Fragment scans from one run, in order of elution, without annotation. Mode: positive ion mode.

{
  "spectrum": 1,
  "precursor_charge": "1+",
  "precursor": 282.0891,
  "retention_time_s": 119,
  "peakList": [[282.0900, 100], [206.0392, 59], [207.0427, 55], [125.0907, 30], [124.0870, 29], [158.0071, 24], [159.0105, 23], [108.0445, 16], [109.0478, 15], [214.1172, 12], [205.0454, 4], [92.0494, 2], [122.0714, 2], [123.0748, 1], [204.0437, 1]]
}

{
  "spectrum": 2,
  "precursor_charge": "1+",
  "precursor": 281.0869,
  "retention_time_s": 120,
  "peakList": [[206.0392, 100], [281.0873, 89], [124.0870, 60], [158.0069, 40], [108.0444, 30], [205.0469, 12], [213.1138, 9], [204.0440, 6], [122.0713, 6], [125.0906, 5], [92.0495, 5], [157.0151, 4], [109.0478, 3], [95.0605, 2], [156.0116, 2], [176.0174, 2]]
}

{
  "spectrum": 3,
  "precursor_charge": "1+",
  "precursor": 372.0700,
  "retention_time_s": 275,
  "peakList": [[98.9843, 100], [174.9921, 34], [250.9996, 14], [327.0097, 6], [94.8696, 3]]
}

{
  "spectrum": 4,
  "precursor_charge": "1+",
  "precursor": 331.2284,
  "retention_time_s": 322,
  "peakList": [[271.2058, 100], [253.1948, 67], [189.1279, 46], [215.1445, 34], [107.0857, 28], [163.1120, 28], [161.1326, 25], [109.1011, 23], [147.1172, 22], [81.0702, 22], [197.1329, 22], [95.0857, 22], [93.0698, 21], [121.1014, 20], [135.1170, 18], [149.0961, 12], [119.0855, 11], [314.1123, 11], [313.2164, 10], [123.1168, 10], [203.1064, 10], [133.1011, 9], [105.0698, 9], [97.1012, 9], [243.2114, 8], [171.1171, 8], [229.1592, 8], [173.1317, 8], [161.0970, 7], [172.0138, 6], [211.1485, 6], [121.0653, 6], [195.0052, 6], [175.1483, 6], [245.2275, 6], [266.8745, 6]]
}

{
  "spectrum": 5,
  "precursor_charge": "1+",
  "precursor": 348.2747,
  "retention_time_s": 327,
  "peakList": [[89.0234, 100], [145.0860, 74], [330.1853, 27], [186.8066, 17]]
}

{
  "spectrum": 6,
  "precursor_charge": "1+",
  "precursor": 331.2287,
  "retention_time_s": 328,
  "peakList": [[271.2057, 100], [109.1014, 24], [299.1994, 18], [175.1120, 18], [149.0966, 14], [189.0737, 11], [253.1949, 10], [189.1273, 9], [175.0574, 8], [95.0855, 7], [81.0702, 7], [121.1012, 4], [123.1168, 4], [147.1169, 3], [93.0699, 3], [91.0542, 3], [243.1190, 3], [203.0891, 3], [314.1147, 2], [203.1075, 2], [229.1022, 2], [157.1012, 2], [161.0963, 2], [119.0856, 2], [197.1311, 2], [171.1167, 2], [97.1011, 2], [211.1478, 2], [133.1009, 2], [137.0964, 2]]
}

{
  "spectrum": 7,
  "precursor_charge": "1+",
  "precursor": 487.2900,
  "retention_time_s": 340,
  "peakList": [[375.1721, 100], [319.1094, 57], [263.0467, 44], [431.2353, 21], [81.0701, 5], [121.1009, 4], [109.1014, 4], [95.0856, 4], [123.1171, 3], [135.1173, 3], [145.1016, 2]]
}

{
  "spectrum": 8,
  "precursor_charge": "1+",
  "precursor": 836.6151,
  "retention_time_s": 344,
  "peakList": [[211.1445, 100], [296.1967, 98], [183.1494, 62], [801.5648, 57], [541.3702, 29], [506.3974, 28], [393.3114, 24], [424.2553, 24], [557.4202, 21], [228.1705, 13], [109.1013, 13], [229.1550, 12], [177.1273, 8], [591.4471, 8], [339.9056, 7], [360.3670, 7], [163.1113, 7], [683.1047, 7], [430.9549, 6], [490.6894, 6]]
}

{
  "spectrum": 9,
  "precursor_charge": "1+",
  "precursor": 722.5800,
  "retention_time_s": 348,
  "peakList": [[86.0966, 100], [231.1705, 56], [447.3588, 27], [419.3647, 17], [185.1646, 14], [564.4360, 11], [465.3673, 11], [213.1601, 10], [227.1765, 5], [132.1025, 5], [578.4515, 5], [344.2533, 4], [172.9094, 3], [199.1800, 3], [280.8785, 3], [519.2663, 2], [519.1760, 2], [155.1176, 2], [75.0623, 2]]
}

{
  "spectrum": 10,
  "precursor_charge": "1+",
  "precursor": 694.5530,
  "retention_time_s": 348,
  "peakList": [[86.0965, 100], [231.1707, 52], [447.3584, 32], [419.3643, 15], [213.1610, 5], [132.1017, 4], [81.0566, 4], [343.8686, 4]]
}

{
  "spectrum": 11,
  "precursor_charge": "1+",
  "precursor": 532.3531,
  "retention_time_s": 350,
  "peakList": [[375.1723, 100], [431.2330, 60], [319.1098, 47], [532.3573, 37], [487.2985, 24], [263.0463, 21], [506.3019, 6], [393.4731, 5], [95.0855, 5], [76.8899, 5]]
}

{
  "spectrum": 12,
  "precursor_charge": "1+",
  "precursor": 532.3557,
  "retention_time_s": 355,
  "peakList": [[375.1721, 100], [431.2343, 45], [319.1090, 44], [487.2984, 28], [532.3510, 27], [263.0466, 27], [81.0700, 4], [177.0546, 4], [322.7869, 4], [147.1176, 4], [147.0162, 3]]
}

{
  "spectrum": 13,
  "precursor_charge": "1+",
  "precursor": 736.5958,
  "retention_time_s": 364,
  "peakList": [[86.0966, 100], [245.1861, 34], [475.3892, 16], [447.3951, 13], [199.1808, 11], [227.1758, 6], [132.1018, 5], [606.4806, 4], [493.4002, 4], [200.1647, 3]]
}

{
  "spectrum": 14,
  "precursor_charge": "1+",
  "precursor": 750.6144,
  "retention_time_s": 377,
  "peakList": [[86.0966, 100], [231.1707, 39], [503.4218, 21], [475.4272, 17], [185.1644, 11], [213.1600, 8], [132.1024, 4], [199.1806, 4], [521.4319, 4], [620.4997, 3], [227.1755, 3], [95.0855, 3], [520.4478, 2], [127.1225, 2]]
}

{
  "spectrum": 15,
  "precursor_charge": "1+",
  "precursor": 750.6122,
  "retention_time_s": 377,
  "peakList": [[86.0966, 100], [231.1705, 36], [503.4203, 22], [475.4276, 20], [185.1654, 15], [132.1017, 6], [186.1488, 4], [213.1601, 4], [521.4311, 3], [155.1180, 3], [199.1810, 2]]
}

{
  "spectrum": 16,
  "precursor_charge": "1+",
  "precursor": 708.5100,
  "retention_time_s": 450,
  "peakList": [[495.2659, 100], [439.2030, 44], [607.3926, 39], [551.3281, 38], [383.1403, 29], [663.4575, 21], [327.0777, 12], [84.9421, 2]]
}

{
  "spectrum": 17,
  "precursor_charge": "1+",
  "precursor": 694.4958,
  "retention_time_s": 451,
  "peakList": [[495.2658, 100], [439.2031, 58], [607.3909, 56], [551.3277, 49], [663.4537, 38], [383.1404, 37], [327.0781, 16]]
}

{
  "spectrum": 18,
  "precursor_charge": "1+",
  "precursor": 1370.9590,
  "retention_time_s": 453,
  "peakList": [[495.2664, 100], [663.4544, 61], [551.3296, 49], [607.3909, 45], [439.2036, 43], [383.1406, 17], [327.0785, 3]]
}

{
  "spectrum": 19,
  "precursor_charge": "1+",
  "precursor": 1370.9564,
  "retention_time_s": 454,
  "peakList": [[495.2656, 100], [439.2033, 64], [496.2690, 59], [663.4536, 49], [551.3291, 45], [664.4579, 40], [607.3901, 37], [440.2066, 28], [552.3311, 27], [608.3954, 26], [383.1427, 23], [327.0787, 10], [384.1443, 8], [709.5128, 3]]
}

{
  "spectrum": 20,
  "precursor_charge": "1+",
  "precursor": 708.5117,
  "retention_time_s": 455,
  "peakList": [[495.2662, 100], [439.2036, 59], [607.3916, 58], [551.3287, 50], [663.4545, 39], [383.1410, 36], [327.0781, 15]]
}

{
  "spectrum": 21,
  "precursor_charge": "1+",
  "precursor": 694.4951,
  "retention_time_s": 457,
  "peakList": [[495.2664, 100], [439.2033, 50], [551.3282, 42], [607.3917, 37], [383.1406, 34], [663.4536, 27], [327.0780, 12], [439.1433, 2]]
}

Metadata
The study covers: Pseudomonas, Bacillus, Melon
Instrument: Q Exactive
Study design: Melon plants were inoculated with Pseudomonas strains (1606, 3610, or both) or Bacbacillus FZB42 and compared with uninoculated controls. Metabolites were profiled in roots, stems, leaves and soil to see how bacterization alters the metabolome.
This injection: material: soil; treatment: Bacillus FZB42
Title: bacterized plants
